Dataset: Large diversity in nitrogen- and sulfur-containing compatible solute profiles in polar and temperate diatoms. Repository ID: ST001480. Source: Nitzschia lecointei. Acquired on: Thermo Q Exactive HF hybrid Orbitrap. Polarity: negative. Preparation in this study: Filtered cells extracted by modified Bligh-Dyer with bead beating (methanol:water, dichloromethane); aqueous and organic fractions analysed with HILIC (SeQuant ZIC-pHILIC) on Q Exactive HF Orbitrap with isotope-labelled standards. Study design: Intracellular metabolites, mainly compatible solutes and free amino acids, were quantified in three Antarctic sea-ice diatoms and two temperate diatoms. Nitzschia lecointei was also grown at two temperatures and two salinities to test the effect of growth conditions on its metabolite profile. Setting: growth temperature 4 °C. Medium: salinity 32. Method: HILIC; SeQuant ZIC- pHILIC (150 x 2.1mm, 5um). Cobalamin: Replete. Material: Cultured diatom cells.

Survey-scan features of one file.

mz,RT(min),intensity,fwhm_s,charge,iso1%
139.050,15.43,9.9e4,12,-,-
95.979,15.45,1.7e5,34,-,-
134.071,15.45,1.1e5,11,-,-
88.987,15.46,1.3e5,6,-,-
133.040,15.48,2.1e5,14,-,-
133.059,15.48,1.2e5,25,-,-
120.056,15.49,6.8e5,29,-,-
105.045,15.49,6.7e5,6,-,-
90.009,15.49,5.4e5,8,-,-
118.040,15.49,5.3e5,11,-,-
133.051,15.49,4.5e5,9,-,-
162.066,15.49,3.7e5,14,-,-
147.067,15.49,3.4e5,26,-,-
116.024,15.49,2.9e5,8,-,-
119.024,15.49,2.1e5,7,-,-
89.013,15.49,1.7e5,10,-,-
158.046,15.49,1.2e5,14,-,-
134.035,15.51,5.8e5,6,-,-
107.043,15.51,4.5e5,16,-,-
124.051,15.51,3.8e5,13,-,-
189.078,15.51,2.9e5,10,-,-
144.056,15.51,2.6e5,11,-,-
173.046,15.51,2.2e5,16,-,-
202.073,15.51,1.9e5,26,-,-
164.082,15.51,1.4e5,7,-,-
123.019,15.51,1.4e5,13,-,-
143.107,15.51,1.3e5,14,-,-
141.000,15.51,1.3e5,17,-,-
185.083,15.51,1.2e5,13,-,-
117.018,15.51,1.2e5,10,-,-
188.954,15.51,9.5e4,9,-,-
249.970,15.53,1.5e5,64,-,-
112.998,15.53,1.5e5,20,-,-
87.019,15.53,1.4e5,14,-,-
206.952,15.53,1.3e5,38,-,-
117.928,15.53,1.1e5,10,-,-
227.465,15.54,1.9e5,13,-,-
84.008,15.54,1.6e5,32,-,-
135.055,15.54,1.5e5,29,-,-
88.003,15.56,1.3e5,43,-,-
148.952,15.57,1.0e5,10,-,-
121.028,15.59,3.1e5,17,-,-
146.035,15.59,2.0e5,26,-,-
161.046,15.59,1.8e5,6,-,-
96.968,15.59,1.3e5,53,-,-
101.060,15.59,1.1e5,10,-,-
69.008,15.67,2.4e5,19,-,-
164.046,15.67,1.4e5,26,-,-
61.010,15.68,1.5e5,20,-,-
61.017,15.70,5.6e5,6,-,-
67.029,15.70,1.9e5,8,-,-
210.078,15.70,1.4e5,8,-,-
94.029,15.70,1.4e5,8,-,-
95.979,15.70,1.3e5,26,-,-
133.984,15.70,1.1e5,17,-,-
89.013,15.71,2.9e5,10,-,-
166.061,15.71,1.7e5,25,-,-
185.083,15.71,1.3e5,10,-,-
209.030,15.71,8.7e4,8,-,-
91.021,15.73,1.5e5,16,-,-
152.917,15.73,9.3e4,9,-,-
148.051,15.74,6.3e5,11,-,-
138.030,15.74,1.9e5,8,-,-
116.024,15.74,1.7e5,8,-,-
120.019,15.74,1.2e5,8,-,-
108.056,15.74,1.2e5,13,-,-
237.124,15.74,1.1e5,34,-,-
139.050,15.74,1.0e5,7,-,-
66.009,15.76,5.2e5,22,-,-
82.040,15.76,4.7e5,11,-,-
95.024,15.76,4.2e5,11,-,-
107.024,15.76,3.9e5,12,-,-
86.024,15.76,3.7e5,12,-,-
111.055,15.76,3.1e5,5,-,-
121.040,15.76,2.9e5,9,-,-
108.019,15.76,2.9e5,10,-,-
149.046,15.76,2.6e5,30,-,-
119.060,15.76,9.6e4,4,-,-
63.999,15.77,1.5e5,18,-,-
100.039,15.77,1.4e5,14,-,-
60.967,15.79,6.5e5,6,-,-
117.018,15.79,1.2e5,13,-,-
61.004,15.80,2.2e5,8,-,-
61.027,15.82,3.7e5,23,-,-
60.978,15.82,2.1e5,14,-,-
61.115,15.84,5.4e5,6,-,-
190.974,15.85,1.3e5,17,-,-
61.027,15.87,3.2e5,27,-,-
114.935,15.87,1.6e5,8,-,-
112.936,15.88,9.7e4,7,-,-
227.465,15.90,2.0e5,21,-,-
89.023,15.90,1.0e5,8,-,-
118.040,15.91,4.3e5,5,-,-
61.009,15.93,1.5e5,7,-,-
128.034,15.93,1.5e5,20,-,-
140.046,15.96,1.5e5,11,-,-
165.078,15.96,9.8e4,7,-,-
214.080,15.99,2.4e5,50,-,-
112.039,16.01,1.2e5,13,-,-
92.024,16.02,6.5e5,10,-,-
125.035,16.02,3.2e5,34,-,-
60.978,16.02,2.0e5,12,-,-
76.003,16.02,2.0e5,7,-,-
72.008,16.02,1.7e5,45,-,-
115.039,16.02,1.6e5,21,-,-
127.050,16.02,1.3e5,15,-,-
113.035,16.02,1.3e5,4,-,-
61.027,16.04,2.3e5,5,-,-
94.029,16.04,1.4e5,9,-,-
120.019,16.04,1.2e5,8,-,-
160.062,16.04,1.1e5,7,-,-
152.917,16.04,1.0e5,10,-,-
123.901,16.04,9.5e4,6,-,-
157.015,16.05,6.5e5,415,-,-
60.979,16.05,3.2e5,7,-,-
112.998,16.05,1.2e5,11,-,-
148.952,16.05,9.3e4,9,-,-
135.944,16.07,4.5e5,47,-,-
61.009,16.09,1.5e5,21,-,-
85.028,16.10,9.7e4,18,-,-
90.009,16.12,5.8e5,6,-,-
133.040,16.12,3.5e5,7,-,-
172.062,16.12,3.2e5,10,-,-
119.024,16.12,2.9e5,17,-,-
116.024,16.12,2.9e5,35,-,-
173.046,16.12,2.5e5,17,-,-
146.071,16.12,2.4e5,13,-,-
184.062,16.12,2.4e5,8,-,-
146.035,16.12,1.7e5,10,-,-
123.019,16.12,1.3e5,7,-,-
99.019,16.15,3.4e5,13,-,-
150.030,16.15,2.3e5,13,-,-
131.082,16.15,2.2e5,30,-,-
108.056,16.15,2.0e5,35,-,-
135.055,16.15,1.8e5,26,-,-
110.043,16.15,1.6e5,32,-,-
60.957,16.16,3.2e5,43,-,-
61.027,16.18,3.3e5,8,-,-
61.115,16.19,6.6e5,6,-,-
61.005,16.19,1.3e5,10,-,-
90.009,16.23,6.0e5,15,-,-
133.051,16.23,5.4e5,18,-,-
138.019,16.23,7.8e4,7,-,-
60.974,16.24,1.5e5,30,-,-
93.008,16.26,3.0e5,16,-,-
164.046,16.26,1.7e5,50,-,-
61.005,16.27,2.7e5,40,-,-
108.019,16.30,4.3e5,7,-,-
111.055,16.30,4.2e5,12,-,-
121.040,16.30,4.0e5,10,-,-
149.046,16.30,3.6e5,15,-,-
61.027,16.30,2.6e5,7,-,-
123.019,16.30,1.8e5,22,-,-
152.046,16.30,1.8e5,13,-,-
94.029,16.30,1.4e5,35,-,-
127.050,16.30,1.2e5,18,-,-
139.050,16.30,1.1e5,11,-,-
117.018,16.33,1.3e5,13,-,-
61.017,16.35,4.9e5,25,-,-
61.005,16.35,2.7e5,13,-,-
60.979,16.35,1.9e5,8,-,-
84.008,16.35,1.8e5,42,-,-
184.062,16.35,1.3e5,8,-,-
112.039,16.35,8.6e4,9,-,-
134.035,16.37,6.6e5,9,-,-
213.088,16.37,1.2e5,6,-,-
118.040,16.38,6.0e5,21,-,-
159.067,16.38,5.4e5,7,-,-
187.062,16.38,4.6e5,7,-,-
216.089,16.38,2.9e5,24,-,-
160.051,16.38,2.8e5,28,-,-
61.027,16.38,2.7e5,14,-,-
202.073,16.38,2.4e5,35,-,-
190.073,16.38,2.3e5,8,-,-
173.046,16.38,2.1e5,5,-,-
63.999,16.38,1.4e5,13,-,-
143.107,16.38,1.3e5,19,-,-
210.078,16.38,1.3e5,5,-,-
191.093,16.38,1.0e5,15,-,-
301.805,16.38,7.7e4,14,-,-
158.007,16.40,4.1e5,117,-,-
165.040,16.40,1.4e5,20,-,-
176.932,16.40,1.2e5,7,-,-
101.060,16.40,1.1e5,13,-,-
165.077,16.40,9.4e4,14,-,-
65.997,16.41,4.2e5,22,-,-
174.078,16.41,1.1e5,9,-,-
133.984,16.44,1.8e5,7,-,-
91.021,16.44,1.4e5,77,-,-
96.056,16.44,1.3e5,26,-,-
72.992,16.47,1.4e5,13,-,-
123.901,16.47,1.0e5,15,-,-
113.023,16.49,1.3e5,19,-,-
60.957,16.52,2.7e5,10,-,-
173.083,16.52,1.7e5,12,-,-
201.078,16.52,1.4e5,12,-,-
112.039,16.52,1.2e5,5,-,-
139.050,16.52,8.8e4,8,-,-
214.080,16.54,2.3e5,19,-,-
173.046,16.57,1.7e5,18,-,-
133.059,16.57,1.5e5,10,-,-
272.924,16.57,1.0e5,10,-,-
61.027,16.58,3.0e5,22,-,-
73.028,16.58,1.2e5,12,-,-
115.039,16.60,1.6e5,45,-,-
157.012,16.60,9.1e4,8,-,-
60.978,16.63,2.1e5,21,-,-
176.932,16.63,1.4e5,15,-,-
148.051,16.65,6.7e5,5,-,-
97.040,16.65,2.0e5,18,-,-
72.008,16.65,2.0e5,12,-,-
69.008,16.65,1.3e5,16,-,-
214.080,16.66,2.5e5,33,-,-
95.979,16.66,1.6e5,43,-,-
140.046,16.66,1.4e5,8,-,-
67.029,16.66,1.3e5,7,-,-
94.003,16.66,1.2e5,17,-,-
213.074,16.68,2.0e5,11,-,-
72.992,16.71,1.9e5,11,-,-
133.040,16.71,1.5e5,16,-,-
87.019,16.71,1.2e5,12,-,-
165.040,16.72,1.4e5,12,-,-
249.970,16.72,1.4e5,21,-,-
228.070,16.74,1.3e5,9,-,-
61.005,16.77,2.8e5,18,-,-
108.056,16.77,1.6e5,9,-,-
146.035,16.77,1.3e5,12,-,-
192.972,16.77,8.5e4,16,-,-
337.906,16.79,2.1e5,44,-,-
173.083,16.79,1.5e5,7,-,-
84.008,16.79,1.4e5,13,-,-
238.892,16.79,1.3e5,8,-,-
148.952,16.79,1.0e5,8,-,-
110.024,16.79,9.2e4,10,-,-
256.947,16.79,8.0e4,16,-,-
60.979,16.80,2.8e5,20,-,-
61.006,16.80,1.8e5,10,-,-
227.465,16.82,2.0e5,15,-,-
141.018,16.82,1.1e5,17,-,-
272.924,16.83,1.4e5,25,-,-
171.011,16.85,1.3e5,30,-,-
194.930,16.85,8.6e4,5,-,-
238.949,16.86,2.1e5,20,-,-
187.062,16.86,1.5e5,5,-,-
133.040,16.86,1.4e5,6,-,-
161.045,16.88,2.8e5,12,-,-
76.990,16.91,3.1e5,46,-,-
60.869,16.93,6.6e5,5,-,-
60.869,16.94,6.9e5,11,-,-
63.999,16.94,1.6e5,15,-,-
166.054,16.96,1.5e5,59,-,-
114.935,16.97,1.7e5,70,-,-
61.010,16.97,1.5e5,15,-,-
165.040,16.97,1.2e5,15,-,-
159.067,16.99,6.8e5,12,-,-
175.062,16.99,6.4e5,6,-,-
82.040,16.99,6.1e5,4,-,-
110.035,16.99,5.9e5,4,-,-
90.009,16.99,5.5e5,8,-,-
95.024,16.99,4.9e5,13,-,-
138.066,16.99,4.0e5,7,-,-
121.040,16.99,3.9e5,4,-,-
189.078,16.99,3.9e5,12,-,-
137.035,16.99,3.7e5,11,-,-
99.019,16.99,3.7e5,4,-,-
177.078,16.99,3.7e5,7,-,-
111.019,16.99,3.3e5,13,-,-
173.046,16.99,2.8e5,20,-,-
198.078,16.99,2.6e5,11,-,-
144.056,16.99,2.4e5,15,-,-
216.089,16.99,2.3e5,13,-,-
113.035,16.99,2.1e5,27,-,-
184.062,16.99,1.4e5,12,-,-
100.003,16.99,1.2e5,11,-,-
225.089,16.99,1.2e5,10,-,-
119.060,16.99,1.1e5,11,-,-
117.018,16.99,9.9e4,7,-,-
61.027,17.01,2.7e5,11,-,-
143.107,17.01,1.3e5,34,-,-
113.023,17.01,1.2e5,14,-,-
227.468,17.04,2.0e5,35,-,-
99.008,17.07,1.0e5,10,-,-
102.055,17.07,9.0e4,11,-,-
123.901,17.07,8.0e4,6,-,-
100.039,17.12,1.5e5,10,-,-
84.008,17.12,1.4e5,6,-,-
85.028,17.12,1.1e5,10,-,-
60.957,17.13,3.3e5,58,-,-
123.019,17.13,9.9e4,12,-,-
133.051,17.15,4.3e5,15,-,-
135.055,17.15,1.4e5,23,-,-
152.917,17.15,8.2e4,6,-,-
131.035,17.16,6.9e5,8,-,-
130.040,17.16,6.1e5,15,-,-
98.024,17.16,5.7e5,127,-,-
124.051,17.16,5.5e5,11,-,-
107.024,17.16,5.5e5,8,-,-
110.035,17.16,5.2e5,10,-,-
123.055,17.16,5.1e5,16,-,-
171.067,17.16,4.8e5,10,-,-
150.066,17.16,4.6e5,10,-,-
97.040,17.16,3.1e5,11,-,-
61.027,17.16,2.8e5,10,-,-
146.035,17.16,2.7e5,16,-,-
149.046,17.16,2.7e5,6,-,-
160.051,17.16,2.4e5,19,-,-
134.071,17.16,2.1e5,10,-,-
146.071,17.16,2.1e5,24,-,-
94.029,17.16,1.8e5,21,-,-
139.050,17.16,1.6e5,10,-,-
120.019,17.16,1.6e5,7,-,-
96.056,17.16,1.4e5,17,-,-
160.062,17.16,1.4e5,9,-,-
150.030,17.16,1.2e5,15,-,-
148.961,17.20,4.2e5,62,-,-
214.077,17.20,1.1e5,13,-,-
171.012,17.21,1.5e5,24,-,-
192.972,17.21,1.1e5,5,-,-
61.027,17.23,3.0e5,17,-,-
89.013,17.23,1.4e5,10,-,-
98.955,17.23,1.2e5,10,-,-
140.965,17.26,3.4e5,88,-,-
95.979,17.26,1.2e5,10,-,-
165.040,17.26,1.2e5,8,-,-
148.952,17.26,9.4e4,11,-,-
138.019,17.28,8.4e4,6,-,-
95.024,17.29,4.8e5,5,-,-
113.023,17.29,9.9e4,7,-,-
61.017,17.34,4.5e5,10,-,-
88.003,17.34,1.3e5,12,-,-
60.957,17.37,2.4e5,26,-,-
337.907,17.39,1.5e5,39,-,-
91.021,17.39,1.5e5,11,-,-
80.011,17.39,1.5e5,4,-,-
198.956,17.39,9.6e4,7,-,-
213.074,17.40,1.9e5,9,-,-
133.059,17.40,1.1e5,8,-,-
137.940,17.40,1.0e5,6,-,-
110.024,17.40,9.0e4,6,-,-
132.983,17.45,5.3e5,80,-,-
115.039,17.46,1.4e5,20,-,-
249.970,17.46,1.4e5,31,-,-
191.975,17.46,1.2e5,8,-,-
96.968,17.46,9.6e4,6,-,-
123.901,17.46,7.9e4,13,-,-
72.008,17.48,1.4e5,35,-,-
60.978,17.50,3.1e5,9,-,-
113.035,17.51,1.7e5,17,-,-
113.023,17.51,8.9e4,19,-,-
131.035,17.53,6.6e5,6,-,-
122.035,17.53,6.0e5,5,-,-
163.062,17.53,5.7e5,7,-,-
105.045,17.53,5.4e5,8,-,-
90.009,17.53,5.0e5,3,-,-
130.040,17.53,4.7e5,8,-,-
149.046,17.53,3.5e5,4,-,-
175.062,17.53,3.5e5,7,-,-
99.019,17.53,3.4e5,5,-,-
93.008,17.53,3.4e5,5,-,-
133.040,17.53,2.3e5,4,-,-
202.073,17.53,2.1e5,7,-,-
119.024,17.53,2.0e5,7,-,-
172.062,17.53,2.0e5,18,-,-
198.078,17.53,1.8e5,8,-,-
227.465,17.53,1.7e5,13,-,-
173.046,17.53,1.6e5,8,-,-
117.018,17.53,1.6e5,23,-,-
187.062,17.53,1.5e5,6,-,-
94.029,17.53,1.2e5,6,-,-
140.046,17.53,1.1e5,7,-,-
89.023,17.54,9.2e4,9,-,-
272.924,17.56,1.2e5,10,-,-
137.940,17.57,1.5e5,18,-,-
88.003,17.57,1.4e5,12,-,-
95.979,17.59,9.5e4,7,-,-
165.040,17.59,9.3e4,11,-,-
87.044,17.59,8.1e4,4,-,-
99.008,17.62,1.3e5,14,-,-
171.067,17.64,6.9e5,4,-,-
150.066,17.64,6.2e5,4,-,-
133.051,17.64,6.0e5,5,-,-
186.078,17.64,5.1e5,4,-,-
107.024,17.64,4.9e5,5,-,-
144.056,17.64,3.6e5,8,-,-
173.046,17.64,2.7e5,21,-,-
173.082,17.64,2.6e5,4,-,-
227.469,17.64,2.3e5,46,-,-
60.957,17.68,2.6e5,6,-,-
63.999,17.68,1.3e5,9,-,-
192.972,17.70,1.0e5,11,-,-
206.163,17.70,9.4e4,5,-,-
138.019,17.70,8.0e4,7,-,-
188.954,17.71,2.0e5,105,-,-
280.905,17.71,1.3e5,8,-,-
61.027,17.75,3.4e5,32,-,-
133.984,17.75,1.9e5,39,-,-
115.075,17.75,1.5e5,7,-,-
112.998,17.75,1.4e5,40,-,-
194.930,17.75,1.0e5,13,-,-
90.009,17.76,5.0e5,10,-,-
